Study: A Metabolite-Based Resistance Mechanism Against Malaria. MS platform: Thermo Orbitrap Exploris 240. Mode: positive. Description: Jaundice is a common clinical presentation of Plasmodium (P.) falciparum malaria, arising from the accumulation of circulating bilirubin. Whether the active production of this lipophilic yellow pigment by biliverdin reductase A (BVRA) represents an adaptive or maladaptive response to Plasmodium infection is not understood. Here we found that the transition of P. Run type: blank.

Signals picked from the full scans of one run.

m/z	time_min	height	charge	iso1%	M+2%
352.3204	17.70	9.6e3	-	-	-
168.1573	17.71	1.6e4	-	-	-
212.2117	17.71	1.4e4	-	-	-
285.9081	17.71	1.4e4	-	-	-
833.2390	17.71	1.3e4	1	77	-
139.0494	17.71	1.3e4	-	-	-
403.3522	17.71	1.2e4	-	-	-
497.4234	17.71	1.1e4	-	-	-
62.0599	17.71	9.8e3	-	-	-
350.8456	17.71	9.8e3	-	-	-
280.0961	17.73	1.1e4	-	-	-
367.2683	17.73	9.8e3	-	-	-
274.2566	17.74	1.1e4	-	-	-
202.9151	17.74	9.8e3	-	-	-
174.1122	17.76	1.0e4	-	-	-
111.0200	17.77	1.1e4	-	-	-
233.0782	17.77	9.5e3	-	-	-
172.1061	17.79	1.2e4	-	-	-
370.2945	17.82	1.0e4	-	-	-
302.2321	17.83	1.1e4	-	-	-
124.0584	17.85	1.1e4	-	-	-
142.1224	17.87	1.2e4	-	-	-
72.0442	17.87	1.2e4	-	-	-
186.1121	17.88	1.2e4	-	-	-
332.3432	17.91	1.1e4	-	-	-
112.0503	17.91	9.5e3	-	-	-
169.0968	17.93	1.0e4	-	-	-
388.3414	17.96	1.1e4	-	-	-
144.0652	17.96	9.9e3	-	-	-
332.3424	17.97	1.2e4	-	-	-
375.3047	17.99	1.0e4	-	-	-
177.1131	18.03	1.0e4	-	-	-
268.2114	18.03	9.9e3	-	-	-
173.1069	18.03	9.8e3	-	-	-
707.4895	18.05	1.5e4	-	-	-
121.0871	18.08	1.2e4	-	-	-
111.0200	18.17	9.9e3	-	-	-
500.3783	18.17	9.6e3	-	-	-
177.9513	18.19	1.1e4	-	-	-
332.3173	18.23	1.6e4	-	-	-
250.1772	18.23	1.0e4	-	-	-
410.3469	18.25	1.1e4	-	-	-
207.1587	18.25	9.7e3	-	-	-
79.0210	18.27	9.5e3	-	-	-
498.3991	18.28	9.6e3	-	-	-
215.9828	18.30	1.1e4	-	-	-
394.3423	18.30	1.0e4	-	-	-
186.1484	18.31	1.1e4	-	-	-
314.1803	18.33	1.1e4	-	-	-
328.1958	18.33	9.5e3	-	-	-
332.3184	18.34	1.7e4	-	-	-
198.1848	18.34	9.9e3	-	-	-
417.3760	18.36	1.2e4	-	-	-
524.8614	18.37	1.1e4	-	-	-
399.2496	18.37	9.8e3	-	-	-
312.2527	18.39	1.0e4	-	-	-
186.1120	18.42	9.8e3	-	-	-
702.5343	18.43	1.0e4	-	-	-
284.3306	18.43	9.9e3	-	-	-
422.2741	18.43	9.7e3	-	-	-
89.0788	18.45	1.0e4	-	-	-
74.0975	18.46	5.0e4	-	-	-
181.1695	18.46	1.1e4	-	-	-
736.5413	18.46	1.1e4	-	-	-
360.2009	18.46	1.1e4	-	-	-
286.2372	18.48	1.2e4	-	-	-
833.2391	18.48	9.9e3	-	-	-
312.2292	18.50	1.2e4	-	-	-
332.3180	18.53	2.1e4	-	-	-
438.3417	18.53	1.1e4	-	-	-
237.2321	18.54	9.8e3	-	-	-
477.3089	18.54	9.6e3	-	-	-
356.2636	18.56	1.1e4	-	-	-
484.3832	18.56	1.1e4	-	-	-
372.2583	18.56	9.5e3	-	-	-
372.2737	18.57	1.4e4	-	-	-
502.8487	18.57	1.1e4	-	-	-
242.1746	18.57	1.0e4	-	-	-
258.2058	18.57	9.9e3	-	-	-
464.2845	18.57	9.7e3	-	-	-
173.1281	18.59	9.8e3	-	-	-
268.2114	18.60	1.1e4	-	-	-
207.1586	18.60	9.8e3	-	-	-
72.0442	18.62	1.2e4	-	-	-
338.2166	18.62	1.1e4	-	-	-
422.2740	18.62	1.1e4	-	-	-
394.3155	18.63	1.2e4	-	-	-
158.1172	18.65	1.1e4	-	-	-
162.9066	18.66	1.7e4	-	-	-
285.9081	18.66	1.3e4	-	-	-
274.2008	18.66	1.1e4	-	-	-
219.1739	18.66	1.0e4	-	-	-
378.3207	18.68	1.2e4	-	-	-
417.3760	18.68	1.1e4	-	-	-
262.0732	18.68	1.0e4	-	-	-
121.0871	18.68	9.6e3	-	-	-
480.8355	18.69	1.2e4	-	-	-
296.1698	18.71	1.3e4	-	-	-
228.1589	18.71	9.9e3	-	-	-
394.3429	18.71	9.9e3	-	-	-
182.9847	18.72	1.3e4	-	-	-
402.2478	18.72	1.2e4	-	-	-
702.5346	18.72	1.1e4	-	-	-
300.2275	18.72	1.1e4	-	-	-
389.2568	18.74	1.5e4	-	-	-
340.2322	18.74	1.2e4	-	-	-
434.2740	18.74	1.1e4	-	-	-
324.2009	18.74	1.1e4	-	-	-
350.2530	18.74	1.1e4	-	-	-
274.1644	18.74	1.0e4	-	-	-
416.2637	18.76	1.1e4	-	-	-
183.0998	18.76	9.6e3	-	-	-
142.9908	18.77	1.3e4	-	-	-
168.1572	18.77	1.2e4	-	-	-
248.1428	18.77	1.2e4	-	-	-
252.1801	18.77	1.1e4	-	-	-
229.1906	18.77	1.0e4	-	-	-
172.1692	18.77	9.9e3	-	-	-
384.3100	18.79	1.6e4	-	-	-
329.0045	18.79	1.4e4	-	-	-
308.2062	18.79	1.3e4	-	-	-
430.2789	18.79	1.1e4	-	-	-
370.2944	18.79	1.1e4	-	-	-
672.5239	18.79	1.0e4	-	-	-
269.2582	18.79	1.0e4	-	-	-
446.2739	18.80	1.4e4	-	-	-
215.1749	18.80	1.1e4	-	-	-
246.1695	18.80	9.9e3	-	-	-
258.1695	18.82	1.3e4	-	-	-
332.3182	18.83	2.0e4	-	-	-
418.2428	18.83	1.3e4	-	-	-
265.1641	18.83	1.2e4	-	-	-
181.1695	18.83	1.1e4	-	-	-
688.5187	18.83	1.0e4	-	-	-
378.2478	18.85	1.4e4	-	-	-
386.2529	18.85	1.1e4	-	-	-
274.1645	18.86	1.2e4	-	-	-
320.2424	18.88	1.1e4	-	-	-
477.3086	18.88	1.0e4	-	-	-
282.1905	18.89	1.4e4	-	-	-
389.3002	18.89	1.3e4	-	-	-
225.1593	18.89	1.2e4	-	-	-
502.8485	18.89	1.1e4	-	-	-
274.1460	18.89	1.0e4	-	-	-
399.3937	18.91	1.4e4	-	-	-
358.2581	18.91	1.2e4	-	-	-
372.2583	18.91	1.1e4	-	-	-
496.3834	18.91	1.0e4	-	-	-
124.0866	18.91	9.8e3	-	-	-
326.2167	18.92	1.3e4	-	-	-
350.2528	18.92	1.1e4	-	-	-
342.2474	18.92	1.1e4	-	-	-
344.2788	18.92	1.1e4	-	-	-
144.1016	18.92	1.0e4	-	-	-
330.1905	18.94	1.2e4	-	-	-
291.2523	18.94	1.0e4	-	-	-
332.3177	18.95	2.1e4	-	-	-
151.0349	18.95	1.0e4	-	-	-
254.1957	18.95	1.0e4	-	-	-
268.2265	18.95	9.8e3	-	-	-
219.1739	18.97	1.5e4	-	-	-
171.1206	18.97	1.3e4	-	-	-
686.1994	18.97	1.2e4	-	-	-
418.2791	18.97	1.0e4	-	-	-
422.3468	18.98	1.4e4	-	-	-
402.2478	18.98	1.4e4	-	-	-
410.3467	18.98	1.3e4	-	-	-
253.1641	18.98	1.3e4	-	-	-
270.1543	18.98	1.1e4	-	-	-
178.0351	18.98	9.8e3	-	-	-
402.2325	18.98	9.5e3	-	-	-
201.1593	19.00	1.1e4	-	-	-
274.2008	19.00	1.1e4	-	-	-
328.2476	19.00	1.0e4	-	-	-
542.4252	19.00	1.0e4	-	-	-
360.2737	19.01	1.3e4	-	-	-
269.2582	19.01	1.2e4	-	-	-
125.9859	19.01	1.1e4	-	-	-
327.0074	19.03	1.4e4	-	-	-
338.2167	19.03	1.3e4	-	-	-
286.2007	19.03	1.2e4	-	-	-
351.3291	19.05	1.5e4	-	-	-
322.2218	19.06	1.2e4	-	-	-
327.2007	19.06	1.1e4	-	-	-
195.1374	19.06	1.0e4	-	-	-
502.8486	19.08	1.2e4	-	-	-
312.3256	19.08	1.2e4	-	-	-
344.2789	19.08	1.1e4	-	-	-
432.2944	19.09	1.4e4	-	-	-
215.1749	19.09	1.2e4	-	-	-
156.1492	19.09	1.1e4	-	-	-
231.0834	19.09	1.1e4	-	-	-
707.4895	19.09	9.6e3	-	-	-
408.3311	19.11	1.3e4	-	-	-
281.1953	19.11	1.2e4	-	-	-
75.0551	19.11	1.1e4	-	-	-
231.1698	19.11	1.1e4	-	-	-
183.0777	19.11	1.1e4	-	-	-
440.3572	19.12	1.2e4	-	-	-
133.1050	19.12	1.2e4	-	-	-
